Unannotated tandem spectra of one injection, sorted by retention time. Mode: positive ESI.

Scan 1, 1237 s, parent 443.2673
270.2840: 3, 288.2448: 6, 369.1525: 6, 386.1897: 6, 387.1713: 100, 388.1693: 14, 407.2572: 3, 424.3423: 4, 425.2770: 25, 426.2491: 5

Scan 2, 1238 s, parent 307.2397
145.0486: 17, 195.0706: 16, 201.1102: 62, 201.8660: 2, 249.1281: 2, 251.0702: 100, 289.2122: 7, 290.2143: 3

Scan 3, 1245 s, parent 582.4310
281.1342: 15, 322.2099: 13, 323.1926: 15, 397.3574: 19, 400.2249: 8, 496.4063: 63, 497.3880: 18, 526.2296: 42, 564.3826: 100, 565.3784: 8

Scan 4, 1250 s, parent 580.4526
221.0486: 3, 265.0948: 5, 321.1779: 100, 322.2092: 4, 336.3165: 2, 398.2290: 38, 525.1930: 19, 537.1563: 2, 562.3871: 7, 571.5725: 7

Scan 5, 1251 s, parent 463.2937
333.1610: 3, 351.1371: 4, 389.2074: 64, 407.2245: 100, 445.2775: 52, 445.9384: 3, 463.2941: 4

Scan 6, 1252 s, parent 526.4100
104.0698: 5, 184.0719: 11, 185.0754: 3, 195.1364: 3, 211.0947: 38, 267.1569: 9, 326.1939: 2, 344.2041: 9, 478.3849: 5, 526.4058: 100

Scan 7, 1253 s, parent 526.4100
184.0100: 33, 211.0180: 100, 267.0883: 52, 344.1678: 61, 385.2437: 19, 478.3685: 15, 482.3810: 17, 507.3500: 42, 508.3242: 65, 509.3499: 30

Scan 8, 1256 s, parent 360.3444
122.0284: 5, 234.1614: 4, 270.2333: 4, 298.2820: 11, 304.2622: 100, 305.1888: 3, 324.2782: 2, 342.2400: 24, 343.2452: 6

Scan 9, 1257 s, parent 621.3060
565.2519: 48, 566.2720: 14, 603.4183: 2, 621.3073: 100

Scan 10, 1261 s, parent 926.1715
93.0693: 4, 149.1312: 20, 159.1152: 4, 167.1417: 12, 177.1262: 5, 283.0163: 3, 340.0018: 100, 570.1509: 3

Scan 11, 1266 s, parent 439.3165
233.1107: 79, 285.2477: 14, 327.1844: 8, 353.2434: 16, 365.1740: 46, 383.2322: 100, 403.3445: 9, 420.2950: 25, 421.2693: 77, 422.2746: 9

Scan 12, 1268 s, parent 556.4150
270.2339: 46, 297.1242: 100, 304.2295: 8, 360.2475: 17, 374.1864: 13, 415.2643: 23, 500.3642: 8, 538.3234: 17, 539.3806: 14, 556.4180: 59

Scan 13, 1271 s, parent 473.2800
151.0855: 2, 163.1060: 3, 311.1345: 32, 323.1139: 7, 365.1623: 2, 389.2230: 100, 399.2015: 8, 417.2164: 29, 455.2653: 27

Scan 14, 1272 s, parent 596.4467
140.9764: 3, 281.0865: 20, 304.2364: 4, 337.1602: 100, 338.1460: 4, 414.2289: 3, 578.3571: 4

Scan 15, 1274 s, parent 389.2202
129.0549: 33, 298.2955: 15, 314.3372: 9, 315.2003: 46, 332.2986: 65, 333.1761: 100, 343.1901: 11, 370.3470: 12, 371.2538: 58, 372.2388: 9

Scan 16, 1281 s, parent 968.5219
289.2155: 6, 419.1971: 6, 573.3025: 13, 703.3688: 100, 817.4049: 19, 835.5089: 8, 853.4966: 9, 857.5211: 44, 950.2711: 12, 951.5869: 64

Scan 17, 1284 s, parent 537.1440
184.0171: 23, 277.1384: 51, 481.3470: 20, 501.4065: 57, 504.1092: 27, 518.4047: 40, 519.5029: 99, 520.1877: 100, 520.9189: 20, 528.0013: 22

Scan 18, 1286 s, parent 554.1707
270.2530: 7, 295.1424: 55, 327.1436: 7, 358.1686: 5, 372.1978: 63, 413.2436: 16, 510.4263: 4, 536.3214: 42, 537.4098: 100, 538.0818: 5

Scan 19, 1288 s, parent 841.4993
101.0589: 15, 111.0431: 38, 129.0538: 18, 184.0718: 100, 185.0795: 17, 341.3007: 15, 398.2339: 6, 469.3476: 25, 581.4711: 44, 656.5530: 11

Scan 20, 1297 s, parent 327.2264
135.0768: 20, 245.1668: 12, 250.9498: 36, 253.2581: 13, 271.1186: 77, 281.1476: 19, 285.2012: 13, 298.3167: 17, 299.2187: 34, 309.1923: 100

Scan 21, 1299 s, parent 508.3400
367.2786: 100, 367.9036: 4, 448.2583: 7, 449.2718: 2, 452.2580: 2, 490.3151: 13

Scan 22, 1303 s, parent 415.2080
119.0424: 100, 126.9807: 8, 132.9879: 5, 247.0546: 3, 270.2813: 7, 277.0615: 8, 279.1175: 3, 295.0898: 28, 359.1934: 6, 397.2617: 10

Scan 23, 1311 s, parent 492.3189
126.0210: 30, 288.2870: 31, 345.2368: 54, 346.2414: 35, 380.1648: 50, 391.2774: 71, 392.2816: 71, 436.2292: 39, 445.3238: 71, 446.3289: 100

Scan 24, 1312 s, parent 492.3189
391.2114: 9, 418.2374: 9, 419.2588: 6, 435.1333: 12, 436.2295: 64, 445.3116: 19, 446.2887: 20, 474.3513: 27, 475.2635: 100, 492.3236: 22

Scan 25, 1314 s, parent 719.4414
176.1180: 49, 184.0719: 32, 219.1725: 23, 232.1803: 13, 267.1205: 13, 340.1855: 38, 432.1739: 28, 470.2261: 22, 488.2365: 100, 544.2981: 30

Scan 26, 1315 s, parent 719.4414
366.2217: 3, 478.1660: 5, 488.2349: 18, 516.2117: 11, 534.1790: 19, 544.3035: 100, 590.1594: 6, 600.3597: 21, 638.4084: 3, 656.4439: 9

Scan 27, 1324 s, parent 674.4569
165.0526: 8, 184.0717: 100, 251.1252: 36, 267.1198: 38, 307.1888: 27, 323.1809: 22, 415.1699: 19, 433.1787: 10, 471.2319: 9, 657.8886: 8

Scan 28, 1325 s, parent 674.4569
183.9835: 5, 433.1500: 4, 489.2348: 33, 527.3638: 4, 545.2542: 100, 583.3614: 4, 601.3269: 27, 639.3721: 4, 656.2664: 12, 657.4062: 15

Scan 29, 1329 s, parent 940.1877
339.9656: 7, 538.2327: 2, 566.1282: 100, 566.7475: 4, 584.1367: 11, 923.0901: 11

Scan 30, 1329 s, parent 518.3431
104.1062: 37, 119.8895: 10, 181.1483: 11, 231.8069: 10, 262.2505: 100, 280.2631: 11, 459.2410: 52, 461.2554: 15, 468.1054: 11, 472.2537: 19

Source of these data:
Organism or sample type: Homo sapiens
Instrument: LTQ Orbitrap Velos
Preparation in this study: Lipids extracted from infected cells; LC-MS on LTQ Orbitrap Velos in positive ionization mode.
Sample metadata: strain: 2B4; material: cells; method: lipidomics, positive ionization, LTQ Orbitrap Velos; time: 0 h post-infection; treatment: mock infection; dose: MOI 5
Title: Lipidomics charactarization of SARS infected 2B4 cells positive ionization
